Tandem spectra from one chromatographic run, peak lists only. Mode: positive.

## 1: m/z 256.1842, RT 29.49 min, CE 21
54.9638 / 15
147.1020 / 19
190.1118 / 16
194.0093 / 135
222.8610 / 19
252.8695 / 17
256.1841 / 999

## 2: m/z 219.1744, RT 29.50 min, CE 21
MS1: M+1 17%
199.8638 / 67
219.1743 / 999

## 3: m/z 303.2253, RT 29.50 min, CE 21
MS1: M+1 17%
102.1275 / 396
132.1252 / 205
176.0348 / 185
180.1596 / 173
203.0857 / 999
206.9918 / 176
211.8160 / 175
246.9981 / 205

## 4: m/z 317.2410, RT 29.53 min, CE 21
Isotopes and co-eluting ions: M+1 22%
102.1279 / 515
203.0855 / 999
289.3023 / 192

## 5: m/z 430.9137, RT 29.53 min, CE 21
70.9346 / 197
98.9844 / 352
158.9641 / 999

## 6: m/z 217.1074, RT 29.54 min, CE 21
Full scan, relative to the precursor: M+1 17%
111.0442 / 115
155.0704 / 311
173.0812 / 222
199.1890 / 84
217.1060 / 999

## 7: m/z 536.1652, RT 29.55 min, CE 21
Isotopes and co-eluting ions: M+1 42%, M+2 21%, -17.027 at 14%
133.8879 / 183
136.1116 / 188
203.0851 / 999
251.3147 / 193
299.0626 / 227
300.2126 / 198
359.0200 / 224
395.4884 / 205
452.7535 / 213
536.1639 / 567

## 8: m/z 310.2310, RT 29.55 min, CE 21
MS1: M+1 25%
57.0802 / 198
70.0255 / 181
97.8954 / 165
125.0455 / 177
132.8678 / 172
207.1856 / 259
310.2310 / 999

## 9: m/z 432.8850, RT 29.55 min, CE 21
51.4468 / 679
56.3323 / 664
62.1319 / 655
64.0896 / 723
73.7681 / 748
101.6476 / 671
113.6321 / 745
115.5930 / 716
120.7814 / 826
124.6333 / 712
127.8031 / 911
140.0518 / 747
243.4679 / 760
432.8856 / 999

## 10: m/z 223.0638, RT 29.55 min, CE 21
50.9182 / 151
77.0821 / 205
77.1128 / 168
149.0235 / 297
202.0655 / 202
202.0887 / 326
223.0639 / 999

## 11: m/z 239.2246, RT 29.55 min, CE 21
102.1275 / 999
180.9099 / 652
200.8887 / 592
213.9312 / 724
222.8316 / 689

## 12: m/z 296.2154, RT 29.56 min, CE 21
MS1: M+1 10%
125.1074 / 203
163.1364 / 43
174.8140 / 48
203.0852 / 264
207.1856 / 268
265.2068 / 43
296.2156 / 999

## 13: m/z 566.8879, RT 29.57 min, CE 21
91.9032 / 973
201.2000 / 999
207.0574 / 937
275.1743 / 914
306.2665 / 781
311.3399 / 899
317.8681 / 880
527.6922 / 891

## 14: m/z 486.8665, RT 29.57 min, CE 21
141.8898 / 785
170.1113 / 713
247.9506 / 999
317.1592 / 918
458.2200 / 919
470.7830 / 832

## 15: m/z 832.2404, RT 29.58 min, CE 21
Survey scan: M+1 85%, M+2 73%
92.0022 / 48
103.8649 / 55
203.0857 / 289
221.0838 / 116
239.0945 / 47
281.0511 / 87
299.0614 / 135
341.0187 / 78
355.0700 / 485
357.8238 / 43
359.0287 / 62
415.0388 / 63
428.5114 / 47
429.0876 / 69
558.3823 / 55
700.2725 / 53
832.2399 / 999

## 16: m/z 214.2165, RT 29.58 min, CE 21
140.9943 / 117
141.0005 / 283
154.1590 / 296
158.0270 / 762
163.1645 / 110
181.0645 / 133
202.0773 / 799
203.0819 / 164
214.2164 / 999

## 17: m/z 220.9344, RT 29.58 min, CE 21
90.9767 / 909
202.0780 / 999
203.0854 / 275
220.9339 / 403

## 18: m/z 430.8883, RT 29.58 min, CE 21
153.0903 / 191
158.9568 / 231
158.9642 / 753
196.8702 / 206
202.0777 / 999
203.0842 / 193
205.9835 / 205
294.8814 / 236
309.2820 / 198
399.6686 / 181

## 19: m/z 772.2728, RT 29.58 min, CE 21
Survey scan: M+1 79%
202.0779 / 999
436.2796 / 195
471.3619 / 197
715.3713 / 208
772.2767 / 415

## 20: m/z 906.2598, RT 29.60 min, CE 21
96.0631 / 153
126.9910 / 153
174.9069 / 145
202.0773 / 735
203.0850 / 172
221.0840 / 150
342.3498 / 146
354.6677 / 150
355.0696 / 244
429.0887 / 337
557.2314 / 167
674.6599 / 168
897.5781 / 219
906.2583 / 999

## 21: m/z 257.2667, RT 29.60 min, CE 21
63.9480 / 84
82.9815 / 74
103.9017 / 83
120.9072 / 65
161.8027 / 75
197.8076 / 79
202.0777 / 534
203.0841 / 94
235.8499 / 77
257.2668 / 999

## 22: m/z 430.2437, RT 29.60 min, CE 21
53.8954 / 197
98.9844 / 276
142.0775 / 201
158.9642 / 577
202.0778 / 999
203.0842 / 215
222.1675 / 212
230.9883 / 192
273.8124 / 230
282.2405 / 196
430.2437 / 521

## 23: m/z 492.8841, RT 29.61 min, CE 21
66.0749 / 63
102.1276 / 999
158.9642 / 178
202.0775 / 379
203.0836 / 72
492.8827 / 117

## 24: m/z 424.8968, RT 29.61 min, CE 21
94.9991 / 171
158.9638 / 999
177.1776 / 164
202.0781 / 828
202.1214 / 176
203.0827 / 168
288.9228 / 217
400.4630 / 180
422.0195 / 155
424.8968 / 716

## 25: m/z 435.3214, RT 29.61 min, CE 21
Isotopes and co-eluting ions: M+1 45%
53.6096 / 211
64.9503 / 215
68.4189 / 214
74.5853 / 220
83.1226 / 243
94.3554 / 207
120.9487 / 211
134.4280 / 214
202.0773 / 999

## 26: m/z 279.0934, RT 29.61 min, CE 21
80.9477 / 140
120.8712 / 94
149.0232 / 999
156.9460 / 92
167.0338 / 216
202.0778 / 540
251.0707 / 128
279.0923 / 616

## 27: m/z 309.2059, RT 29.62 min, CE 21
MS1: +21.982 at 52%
58.0474 / 180
61.9331 / 163
81.9302 / 169
173.8274 / 158
202.0775 / 999
203.0824 / 220
250.1884 / 190
309.2060 / 463

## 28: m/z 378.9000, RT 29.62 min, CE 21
85.8698 / 204
94.0588 / 218
96.0495 / 222
96.0648 / 219
103.0910 / 215
132.1620 / 240
139.8694 / 233
144.8900 / 237
163.8846 / 191
165.0073 / 236
202.0775 / 999
262.7455 / 200

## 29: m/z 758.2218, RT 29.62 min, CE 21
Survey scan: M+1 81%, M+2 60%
91.0576 / 29
132.0305 / 22
149.0448 / 56
150.8151 / 28
167.0555 / 64
172.9009 / 23
184.0739 / 37
203.0705 / 22
204.2082 / 23
221.0842 / 65
225.0429 / 44
239.0952 / 57
250.2809 / 26
281.0512 / 105
299.0615 / 338
341.0175 / 44
355.0695 / 94
359.0289 / 172
386.6870 / 25
415.0359 / 101
429.0877 / 147
461.2521 / 27
503.1078 / 111
540.1884 / 27
747.0750 / 26
758.2211 / 999

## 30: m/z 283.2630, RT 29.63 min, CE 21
90.8992 / 759
127.1527 / 803
131.9787 / 954
142.0188 / 941
185.1273 / 920
187.9198 / 813
217.0030 / 813
283.2641 / 999

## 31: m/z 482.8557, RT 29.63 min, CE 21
52.2135 / 786
54.8520 / 849
56.6165 / 617
71.6531 / 659
80.9481 / 929
95.7025 / 606
107.0171 / 633
137.4694 / 604
141.4144 / 638
169.6539 / 999
331.3328 / 639
398.6000 / 703

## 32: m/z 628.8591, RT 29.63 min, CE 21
76.4199 / 999
85.1324 / 861
88.3780 / 751
95.2615 / 813
117.4498 / 864
127.0355 / 764
129.3109 / 764
158.9638 / 871
166.6060 / 757
171.7519 / 852
327.2593 / 951

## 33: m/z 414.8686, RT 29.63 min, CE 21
80.9478 / 999
146.1351 / 664
176.8653 / 760
178.7854 / 606
265.1178 / 775
302.1434 / 922
330.6680 / 610

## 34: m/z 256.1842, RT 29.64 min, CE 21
125.1075 / 22
133.9896 / 18
147.0864 / 20
194.0093 / 148
203.0851 / 164
219.2317 / 22
256.1841 / 999

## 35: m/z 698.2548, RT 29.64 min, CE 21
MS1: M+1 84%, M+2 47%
104.8973 / 171
106.1177 / 146
109.9604 / 143
153.0663 / 135
221.0852 / 181
225.0426 / 190
239.0945 / 304
313.1125 / 174
369.1228 / 333
603.1105 / 187
698.2541 / 999

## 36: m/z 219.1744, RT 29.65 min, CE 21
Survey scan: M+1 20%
68.0706 / 76
200.1068 / 65
219.1743 / 999

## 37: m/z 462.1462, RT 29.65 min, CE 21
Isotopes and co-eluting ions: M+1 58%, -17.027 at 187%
101.9041 / 999
161.1817 / 844
218.0580 / 982
426.7022 / 851

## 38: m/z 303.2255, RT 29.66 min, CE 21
50.9606 / 267
51.0677 / 255
67.9015 / 244
102.1277 / 999
186.1937 / 234

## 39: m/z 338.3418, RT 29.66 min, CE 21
72.9050 / 108
88.0893 / 91
203.0854 / 641
338.3418 / 999

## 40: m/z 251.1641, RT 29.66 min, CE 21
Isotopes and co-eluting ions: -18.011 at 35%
82.9222 / 173
142.0242 / 186
152.9173 / 176
203.0859 / 993
209.2411 / 180
229.1000 / 173
233.1900 / 248
251.1638 / 999

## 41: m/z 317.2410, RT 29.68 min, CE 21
57.0527 / 317
81.9630 / 277
93.1198 / 336
96.9216 / 317
102.1277 / 999
203.2488 / 301
299.1617 / 407

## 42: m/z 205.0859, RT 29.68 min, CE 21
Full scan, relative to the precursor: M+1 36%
57.0701 / 516
90.9765 / 474
143.8369 / 426
149.0234 / 999
199.1987 / 387

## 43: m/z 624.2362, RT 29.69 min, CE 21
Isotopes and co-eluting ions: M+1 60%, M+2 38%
107.9973 / 457
138.9239 / 467
161.9241 / 442
221.0841 / 629
239.0950 / 593
249.8619 / 428
294.9411 / 492
295.1037 / 730
299.0609 / 485
392.8517 / 474
422.0970 / 513
624.2333 / 999

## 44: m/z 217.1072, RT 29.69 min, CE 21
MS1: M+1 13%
52.0672 / 51
131.9707 / 53
155.0703 / 123
173.0810 / 192
217.1062 / 999

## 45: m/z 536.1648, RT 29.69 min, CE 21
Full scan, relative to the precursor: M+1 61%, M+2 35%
58.0195 / 179
76.0842 / 188
101.0339 / 185
203.0852 / 999
254.0037 / 189
299.0626 / 269
431.4605 / 189
536.1656 / 378

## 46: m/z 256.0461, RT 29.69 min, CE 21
57.0305 / 97
81.9974 / 84
194.0093 / 854
196.8430 / 83
210.2610 / 82
252.1268 / 89
256.0456 / 999

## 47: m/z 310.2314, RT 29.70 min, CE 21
65.0843 / 167
164.1509 / 188
205.1309 / 161
207.1858 / 329
310.2317 / 999

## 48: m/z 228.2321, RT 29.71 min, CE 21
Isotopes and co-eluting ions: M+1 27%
53.6857 / 68
57.3964 / 77
69.6083 / 67
84.7779 / 59
111.0805 / 73
183.4379 / 67
195.6056 / 71
221.4319 / 69
228.2320 / 999

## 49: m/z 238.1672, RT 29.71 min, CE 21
108.1293 / 71
125.0427 / 62
132.0888 / 158
186.2405 / 72
238.1669 / 999

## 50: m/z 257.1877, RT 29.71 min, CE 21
54.9518 / 135
60.0299 / 115
61.9339 / 110
71.0960 / 121
88.9086 / 109
203.0857 / 761
248.9700 / 107
257.1876 / 999

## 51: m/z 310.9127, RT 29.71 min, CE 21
74.9250 / 326
125.1072 / 412
156.0201 / 323
175.0990 / 373
207.1856 / 999
281.8249 / 374

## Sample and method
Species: Homo sapiens; human cytomegalovirus
Instrument: Thermo Orbitrap Exploris 240
Sample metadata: time: 72 hours post infection; material: cultured primary fibroblast cells; method: positive mode, reversed phase C18; strain: primary human foreskin fibroblasts (HFF); treatment: HCMV infection with vehicle (water); chromatography: Reversed phase; Phenomenex Kinetex C18 (100 x 2.1mm,2.6um)
Dataset: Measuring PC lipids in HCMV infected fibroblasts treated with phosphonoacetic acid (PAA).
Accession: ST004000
